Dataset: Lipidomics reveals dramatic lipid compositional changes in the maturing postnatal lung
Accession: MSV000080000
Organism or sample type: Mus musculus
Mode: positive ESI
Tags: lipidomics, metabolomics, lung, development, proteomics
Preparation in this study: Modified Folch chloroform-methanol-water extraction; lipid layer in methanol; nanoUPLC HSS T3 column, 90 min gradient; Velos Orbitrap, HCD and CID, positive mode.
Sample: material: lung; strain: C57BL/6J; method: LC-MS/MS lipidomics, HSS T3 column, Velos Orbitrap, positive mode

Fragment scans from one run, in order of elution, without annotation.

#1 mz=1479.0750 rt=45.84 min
962.5300 = 3
961.5750 = 100
884.6803 = 2
801.6790 = 8
800.5708 = 5
792.6212 = 8
778.5067 = 78
715.5300 = 3
701.5490 = 50
679.6239 = 3
678.5410 = 6

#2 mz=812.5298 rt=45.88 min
794.6472 = 3
671.5298 = 24
628.1589 = 3
627.5197 = 100
626.5682 = 10
625.5864 = 7
183.9696 = 8

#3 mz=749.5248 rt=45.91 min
731.6530 = 22
713.5775 = 7
691.5458 = 8
690.5048 = 12
620.6813 = 3
608.5070 = 8
566.5054 = 3
564.5419 = 30
497.4117 = 5
446.8121 = 2
422.3168 = 15
390.2615 = 2
386.2385 = 3
365.3001 = 5
364.2878 = 8
363.2185 = 5
339.2212 = 8
313.2770 = 3
243.2567 = 2
184.9828 = 17
183.9790 = 100

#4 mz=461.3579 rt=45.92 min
444.2776 = 6
443.2370 = 9
429.4754 = 2
321.8466 = 4
321.1750 = 69
307.1189 = 100
303.1400 = 34
302.3294 = 2
289.1066 = 44
288.0659 = 5
166.9774 = 9
155.0953 = 34
148.9698 = 11
141.0555 = 63
99.1001 = 31
97.1263 = 2
85.1125 = 29

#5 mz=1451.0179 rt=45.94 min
1392.0038 = 5
1308.9174 = 6
1288.3721 = 4
1199.1169 = 5
1193.1411 = 7
1191.9153 = 5
1111.7732 = 6
1100.8844 = 4
1099.9592 = 4
933.6656 = 14
932.7461 = 11
861.7927 = 11
844.5690 = 4
787.6289 = 4
774.7627 = 6
773.5461 = 100
772.5964 = 61
754.7504 = 4
750.6263 = 17
749.4786 = 5
723.6346 = 4
702.6235 = 8
701.7349 = 11
700.4628 = 6
693.6251 = 11
692.5742 = 6
679.6501 = 58
678.5840 = 45

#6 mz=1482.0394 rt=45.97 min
1423.0872 = 8
987.7268 = 5
963.6208 = 3
962.5784 = 2
961.6436 = 3
887.5942 = 3
861.6079 = 3
818.5850 = 13
805.2938 = 4
804.5460 = 100
803.6860 = 3
792.6001 = 8
780.5773 = 3
779.5835 = 3
778.5134 = 66
754.6509 = 2
718.4929 = 6
705.1100 = 2
704.5081 = 49
703.6116 = 2
702.6397 = 2
692.5156 = 9
678.5083 = 64

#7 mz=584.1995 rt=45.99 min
313.0933 = 6
312.0970 = 2
311.0955 = 6
239.0742 = 54
238.0782 = 32
237.0776 = 100

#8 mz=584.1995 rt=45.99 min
535.1259 = 100
534.4150 = 6
373.0851 = 5
371.0880 = 2
313.0882 = 2
238.9960 = 12
238.0096 = 6
237.0160 = 16

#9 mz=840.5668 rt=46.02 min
823.5706 = 3
822.6670 = 12
810.8228 = 2
808.4984 = 4
781.5262 = 5
780.3540 = 3
769.5707 = 3
764.5734 = 2
757.1177 = 3
742.8573 = 3
712.3588 = 3
700.6093 = 2
686.5807 = 2
673.5657 = 2
655.6551 = 100
654.9240 = 6
653.5581 = 6
623.5634 = 4
570.3131 = 6
569.4026 = 11
568.4332 = 3
536.4244 = 2
512.3646 = 3
502.5828 = 2
450.3225 = 3
341.3114 = 3
183.9767 = 20

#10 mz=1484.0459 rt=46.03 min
1424.9800 = 16
962.8788 = 4
889.6323 = 5
888.6005 = 5
862.6078 = 4
820.5621 = 8
819.5554 = 15
818.6823 = 6
806.5557 = 73
805.5593 = 82
804.4927 = 38
794.6039 = 9
793.5513 = 15
792.5602 = 8
780.5327 = 74
779.5037 = 100
778.5218 = 52
720.5994 = 5
719.5563 = 10
718.5712 = 6
706.5204 = 51
705.5266 = 71
704.5519 = 40
693.4500 = 9
692.5645 = 7
680.4772 = 20
679.5114 = 55
678.5143 = 48

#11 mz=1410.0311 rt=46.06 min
1350.9412 = 5
889.6400 = 4
888.6769 = 6
887.6326 = 3
732.6536 = 6
720.5502 = 9
719.5559 = 12
718.5483 = 10
707.2755 = 3
706.5200 = 62
705.5659 = 100
704.5861 = 70
678.5300 = 5

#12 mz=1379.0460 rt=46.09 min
1041.8279 = 2
1040.8798 = 2
888.6346 = 3
862.5774 = 100
861.5149 = 78
764.6726 = 3
763.7139 = 2
715.5156 = 4
704.5381 = 4
702.5770 = 79
701.5707 = 65
693.6128 = 5
692.5206 = 7
684.5016 = 3
683.4155 = 3
679.5569 = 69
678.5225 = 91

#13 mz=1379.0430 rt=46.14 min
1320.0820 = 2
887.6584 = 3
861.6184 = 100
860.9677 = 7
802.5162 = 2
715.6219 = 4
704.5944 = 3
702.6408 = 2
701.5956 = 79
700.6095 = 4
692.5342 = 9
683.5103 = 3
678.5067 = 85
675.5410 = 2

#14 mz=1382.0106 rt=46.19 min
1324.0331 = 5
1323.2355 = 3
888.5858 = 6
887.5850 = 6
862.6392 = 3
861.6632 = 5
719.5518 = 10
718.5394 = 13
706.2026 = 3
705.5269 = 56
704.5403 = 100
693.5409 = 7
692.5431 = 12
679.5189 = 58
678.5461 = 89

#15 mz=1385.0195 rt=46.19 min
1326.0309 = 6
1325.1014 = 7
890.6292 = 4
889.5660 = 7
888.6630 = 4
887.6887 = 2
864.6027 = 3
863.5708 = 6
862.6576 = 5
721.5977 = 5
720.5812 = 11
719.5264 = 11
718.4454 = 6
708.5875 = 2
707.5593 = 31
706.5264 = 89
705.5472 = 100
704.5062 = 42
695.7189 = 2
694.5494 = 12
693.6201 = 11
692.5627 = 7
681.4987 = 26
680.5215 = 76
679.5081 = 94
678.4996 = 47

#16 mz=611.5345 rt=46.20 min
594.3768 = 8
593.4578 = 40
534.2440 = 10
372.0900 = 8
371.2546 = 12
369.2444 = 15
357.0009 = 39
356.0148 = 100
355.0189 = 65
307.3186 = 26
295.2315 = 8
289.2793 = 7
287.2112 = 9
282.0803 = 7
281.2034 = 65
269.2097 = 33
263.2402 = 19
227.1613 = 8
225.2156 = 12
220.9715 = 8
215.1358 = 7
203.1302 = 16
185.0977 = 10
184.0347 = 6
159.1403 = 6
155.0651 = 8
141.1034 = 7
135.0663 = 6

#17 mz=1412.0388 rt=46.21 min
1352.9717 = 6
907.7833 = 2
891.6147 = 4
890.5931 = 6
889.6973 = 6
888.5929 = 3
804.6519 = 4
748.6039 = 2
734.5713 = 18
722.6539 = 4
721.5610 = 11
720.5522 = 16
719.5272 = 10
718.6205 = 4
708.5164 = 29
707.5052 = 76
706.5081 = 100
705.5151 = 79
704.5497 = 29
692.5219 = 3
678.5034 = 14
608.5764 = 3

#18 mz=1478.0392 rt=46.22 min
1418.9955 = 9
1199.9075 = 6
1126.1888 = 21
1088.5439 = 6
959.6329 = 4
957.6626 = 13
814.5441 = 5
800.5889 = 100
799.6096 = 17
792.6279 = 6
788.5799 = 9
777.6429 = 4
774.6294 = 64
773.6837 = 17
772.7391 = 8
755.6740 = 4
741.5276 = 5
719.8724 = 4
718.5414 = 9
706.5624 = 8
705.5707 = 4
704.4789 = 41
700.5610 = 30
692.4419 = 8
679.5541 = 5
678.5825 = 43
641.4680 = 10
617.4529 = 7

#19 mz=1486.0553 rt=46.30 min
1426.9597 = 13
1426.1465 = 4
965.7184 = 6
963.7258 = 4
962.8701 = 4
887.6383 = 4
807.7344 = 4
806.6965 = 11
805.7122 = 4
796.6440 = 6
795.6036 = 9
794.5249 = 12
793.6866 = 7
782.5378 = 63
781.5842 = 74
780.5598 = 100
779.5295 = 71
778.5449 = 19
721.5802 = 8
720.6183 = 8
718.6243 = 9
708.4740 = 20
707.5226 = 52
706.5273 = 64
705.5308 = 57
704.5656 = 36
681.5521 = 6
678.5726 = 6

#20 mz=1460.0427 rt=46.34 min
1401.1199 = 16
939.6157 = 4
938.6289 = 9
888.6713 = 6
795.6456 = 4
793.6730 = 4
782.5823 = 21
781.6086 = 21
780.6497 = 25
779.6205 = 14
778.5783 = 6
770.7295 = 10
769.5847 = 15
768.6327 = 8
756.5427 = 71
755.5648 = 100
754.5425 = 60
720.6343 = 7
719.5275 = 10
718.5912 = 11
706.5413 = 48
705.5240 = 76
704.5449 = 58
682.6029 = 6
681.6465 = 14
680.5955 = 18
679.6061 = 17
678.5454 = 10

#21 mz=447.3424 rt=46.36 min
307.1187 = 16
289.0555 = 100
148.9228 = 7
141.0479 = 50
99.0931 = 12
85.0904 = 14

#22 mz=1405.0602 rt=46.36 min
887.5581 = 100
718.5261 = 9
715.6577 = 4
704.5227 = 78
703.8361 = 3
702.4995 = 3
701.5311 = 63
683.6290 = 2

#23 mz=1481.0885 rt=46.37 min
1129.3441 = 3
964.1022 = 5
963.4890 = 63
962.6467 = 58
961.6732 = 18
902.6749 = 3
885.6539 = 5
881.6874 = 9
794.5502 = 8
780.6729 = 70
779.7234 = 100
778.7095 = 38
777.7053 = 5
776.6575 = 11
775.1487 = 4
756.6061 = 3
721.3815 = 8
716.9786 = 5
715.7053 = 8
705.5040 = 9
703.6385 = 17
702.7162 = 41
701.6362 = 12
679.5355 = 4

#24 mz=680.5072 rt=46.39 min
186.0762 = 13
185.0755 = 26
184.0719 = 100

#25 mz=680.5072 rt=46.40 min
186.0394 = 13
185.0362 = 31
184.0298 = 100

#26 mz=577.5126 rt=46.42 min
577.5042 = 100
559.5305 = 5
521.5761 = 1
503.5097 = 9
339.2975 = 2
323.2695 = 2
322.1925 = 1
321.2271 = 23
313.1680 = 1
303.1513 = 3
265.1791 = 53
247.2119 = 13
240.1836 = 1
239.1884 = 28
221.1783 = 3
184.0291 = 2
165.0480 = 3
163.1421 = 3
161.1217 = 1
151.0396 = 5
149.1276 = 4
137.0687 = 3
135.1646 = 4
123.0884 = 5
121.0616 = 2

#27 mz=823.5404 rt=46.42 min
823.5447 = 2
638.5252 = 2
403.2800 = 2
385.2704 = 12
341.3030 = 12
311.2343 = 9
293.2239 = 4
269.2255 = 2
185.0753 = 15
184.0718 = 100
124.9988 = 3
104.1065 = 2

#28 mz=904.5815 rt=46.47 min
887.6555 = 3
886.7167 = 12
875.4720 = 4
847.4867 = 3
846.6187 = 100
845.7510 = 11
844.6469 = 4
830.6807 = 2
817.5278 = 3
778.6182 = 2
721.7396 = 5
705.6505 = 7
704.5892 = 5
645.3775 = 2
644.6230 = 4
630.7698 = 3
627.5044 = 3
625.8029 = 2
619.5398 = 3
608.7387 = 5
583.5560 = 8
534.3688 = 4
486.2789 = 3
199.2130 = 2
184.0520 = 2

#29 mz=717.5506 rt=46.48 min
699.5115 = 14
658.3831 = 17
534.5027 = 4
184.9743 = 7
183.9564 = 100

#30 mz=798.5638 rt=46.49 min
780.5128 = 11
739.5914 = 3
657.5082 = 3
626.5637 = 5
613.5088 = 100
599.4990 = 2
478.4153 = 5
183.9955 = 41

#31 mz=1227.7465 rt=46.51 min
1227.7488 = 3
1210.2485 = 6
1209.4094 = 9
1183.4958 = 5
1151.3439 = 3
1142.5872 = 4
1023.5850 = 3
887.5994 = 4
858.6472 = 6
841.6033 = 4
840.2544 = 9
837.4774 = 8
807.6039 = 8
805.8967 = 5
726.8043 = 3
718.6854 = 12
706.5449 = 6
704.5693 = 100
525.2120 = 10
524.3633 = 25
522.4767 = 3
520.5591 = 3
506.3225 = 7
502.5346 = 5
483.3333 = 8
476.6863 = 7
424.4667 = 3
264.2884 = 11

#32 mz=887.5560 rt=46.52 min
869.6823 = 2
718.6062 = 3
704.5579 = 52
702.5653 = 59
701.6577 = 6
627.5477 = 100
371.2979 = 9
313.3347 = 2
297.2500 = 3

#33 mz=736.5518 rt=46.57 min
718.5793 = 10
678.5890 = 8
677.4858 = 2
595.4536 = 100
551.4826 = 85
524.3770 = 5
311.3260 = 2
185.0710 = 3
183.9817 = 68

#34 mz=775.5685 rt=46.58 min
757.5605 = 23
716.5338 = 2
590.5400 = 10
185.0154 = 2
184.0057 = 100

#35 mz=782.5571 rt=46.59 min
764.5757 = 5
723.5427 = 5
700.5825 = 3
641.4735 = 45
610.6110 = 3
597.5470 = 2
261.9666 = 3
186.9760 = 2
185.9884 = 12
184.9481 = 23
183.9598 = 100

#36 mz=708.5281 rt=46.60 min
187.0797 = 10
186.0762 = 43
185.0756 = 40
184.0720 = 100
127.0029 = 2
124.9990 = 8

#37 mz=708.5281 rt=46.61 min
663.3909 = 2
188.1045 = 2
187.0051 = 11
186.0280 = 46
185.0378 = 45
184.0348 = 100

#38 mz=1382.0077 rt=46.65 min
1323.0494 = 4
888.6703 = 3
887.5715 = 8
861.6544 = 6
718.5543 = 13
705.5311 = 5
704.5524 = 100
692.4736 = 11
679.4117 = 3
678.5148 = 86
677.7745 = 5

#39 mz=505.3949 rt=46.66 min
489.9764 = 14
488.8007 = 32
487.3008 = 35
478.2747 = 8
469.4583 = 12
461.2745 = 12
460.3920 = 43
447.1805 = 60
417.0552 = 19
416.0215 = 22
400.8269 = 13
399.2003 = 8
369.1801 = 5
363.4322 = 14
353.3639 = 15
343.0963 = 7
323.2646 = 9
313.2746 = 10
311.2671 = 13
283.9738 = 7
283.0294 = 100
281.9740 = 37
281.0076 = 52
223.1422 = 11
221.1725 = 14
210.2057 = 6
184.2057 = 21
164.1596 = 10

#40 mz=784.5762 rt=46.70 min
766.6395 = 8
725.5027 = 6
724.4795 = 3
643.4995 = 10
599.5023 = 100
186.0122 = 2
185.0755 = 3
184.0083 = 85

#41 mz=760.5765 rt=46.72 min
742.6848 = 4
701.5087 = 3
700.5952 = 4
619.4713 = 30
575.4995 = 45
532.3236 = 2
450.2598 = 4
184.9141 = 5
183.9764 = 100

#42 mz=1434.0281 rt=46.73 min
1375.0122 = 9
1095.3032 = 3
916.6338 = 3
915.8153 = 3
913.5837 = 4
912.6047 = 6
889.7097 = 3
888.6534 = 3
887.8728 = 4
790.6532 = 2
755.5674 = 5
754.7024 = 4
744.5472 = 17
743.6092 = 16
742.5345 = 9
731.2777 = 3
730.4806 = 57
729.5022 = 100
728.4955 = 58
720.5848 = 7
719.5450 = 15
718.5400 = 5
706.5076 = 53
705.5397 = 83
704.5112 = 72
679.5015 = 6
678.3680 = 2

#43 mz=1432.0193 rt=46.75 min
1373.0254 = 5
911.6620 = 7
887.5977 = 4
754.6379 = 6
742.5380 = 14
729.4360 = 2
728.5057 = 100
727.6907 = 5
718.5764 = 13
705.2024 = 3
704.5135 = 97
678.5491 = 4

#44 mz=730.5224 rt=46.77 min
671.4901 = 4
670.5327 = 2
186.0441 = 12
185.0284 = 33
184.0140 = 100

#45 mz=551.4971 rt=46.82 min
534.5673 = 12
533.6347 = 4
240.2520 = 3
239.1588 = 100
237.1052 = 2
229.1180 = 5
221.2323 = 8
165.1888 = 5
151.1197 = 6
137.0552 = 8
125.0092 = 5
123.0412 = 9

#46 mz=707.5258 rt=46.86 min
187.0799 = 4
186.0764 = 28
185.0757 = 34
184.0722 = 100
124.9991 = 3

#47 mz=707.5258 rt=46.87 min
187.0007 = 4
185.9846 = 30
184.9693 = 38
183.9768 = 100

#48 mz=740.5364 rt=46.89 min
722.6155 = 37
710.7195 = 2
704.5386 = 5
697.5490 = 3
681.5851 = 9
680.3987 = 2
648.4689 = 3
617.5553 = 12
604.6110 = 12
599.5272 = 100
571.6285 = 5
557.3804 = 3
555.5970 = 2
504.3137 = 2
502.3016 = 3
501.3089 = 3
450.3697 = 4
449.3283 = 3
377.3486 = 16
364.3307 = 5
330.2903 = 3
211.0526 = 3
184.9532 = 5
184.0681 = 39

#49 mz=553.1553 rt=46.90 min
535.9379 = 25
504.0784 = 22
503.3083 = 3
241.2780 = 10
240.1727 = 83
239.1687 = 100
238.0308 = 47
237.0490 = 62
222.1636 = 12
221.2304 = 10
165.1212 = 4
152.1368 = 4
151.1674 = 7
138.1286 = 5
137.1361 = 7
125.1140 = 4
124.1138 = 7

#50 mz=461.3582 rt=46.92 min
443.4170 = 4
321.1658 = 42
307.8474 = 3
307.1164 = 54
303.0881 = 71
289.1523 = 100
167.0790 = 2
155.0710 = 45
149.0217 = 14
141.0950 = 91
113.1454 = 4
99.1099 = 41
85.0916 = 37

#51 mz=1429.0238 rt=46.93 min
1370.1466 = 5
1076.8473 = 3
1076.1820 = 2
912.8035 = 3
911.5569 = 100
831.6188 = 3
751.8191 = 5
749.6646 = 3
742.5588 = 8
729.5437 = 3
728.5029 = 91
701.6315 = 64
642.4994 = 2
